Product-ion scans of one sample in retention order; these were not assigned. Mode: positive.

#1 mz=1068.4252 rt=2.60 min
strong (>30%): 629.2422 727.2219 1068.4248
medium (5-30%): 229.1319 353.1315 630.2440 728.2280 729.2268 826.2938 970.4468

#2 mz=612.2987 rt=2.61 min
strong (>30%): 86.0478 110.0290 197.1002 229.1304 245.0551 338.1211 374.1114 458.2206 566.3271 612.3004

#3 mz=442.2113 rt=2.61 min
strong (>30%): 86.0482 102.0109 110.0285 116.0297 129.0644 169.1008 197.1003 203.0748 217.0564 245.0547

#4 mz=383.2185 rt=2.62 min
strong (>30%): 127.0474 155.0476
medium (5-30%): 70.0133 83.9964 86.0483 110.0281 116.0296 129.0632 156.0484
weak (<5%): 240.1491

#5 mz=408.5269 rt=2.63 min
strong (>30%): 83.9960 86.0487 102.0106 110.0293 116.0291 129.0633 136.0383 181.0310 199.0430 235.0954

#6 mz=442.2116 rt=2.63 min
strong (>30%): 83.9961 86.0481 110.0284 116.0297 129.0627 185.0636 203.0754 213.0632 213.0972 344.1680

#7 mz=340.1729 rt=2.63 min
strong (>30%): 181.0674
medium (5-30%): 70.0130 83.9957 86.0490 132.0645 174.0234 182.0696 209.0660 229.1296
weak (<5%): 116.0302

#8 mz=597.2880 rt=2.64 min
strong (>30%): 229.1313
medium (5-30%): 70.0133 86.0488 120.0405 129.0633 136.0372 155.0462 183.1191 209.0656 369.1281

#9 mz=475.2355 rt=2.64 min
strong (>30%): 86.0483 110.0295 116.0293 120.0399 129.0639 169.1027 183.0841 197.1005 201.0965 233.1053

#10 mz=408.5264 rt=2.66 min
strong (>30%): 83.9960 86.0488 102.0113 110.0288 116.0290 129.0636 181.0309 217.0562 235.0958 253.1081

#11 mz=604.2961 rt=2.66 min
strong (>30%): 136.0381 169.1023 197.1003 227.0790 233.1051 261.1025 326.1552 360.1805 489.2296 604.2978

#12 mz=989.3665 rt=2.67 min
strong (>30%): 891.3801 989.3671
medium (5-30%): 417.1864 475.1793 645.2571 659.2689 757.2512 774.2979 872.2851 892.3930

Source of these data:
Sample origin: Xenorhabdus hominickii
Acquired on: impact HD
Sample: strain: DSM 17903; extract: water; setting: growth temperature 28 C; medium: DSMZ medium 1
Title: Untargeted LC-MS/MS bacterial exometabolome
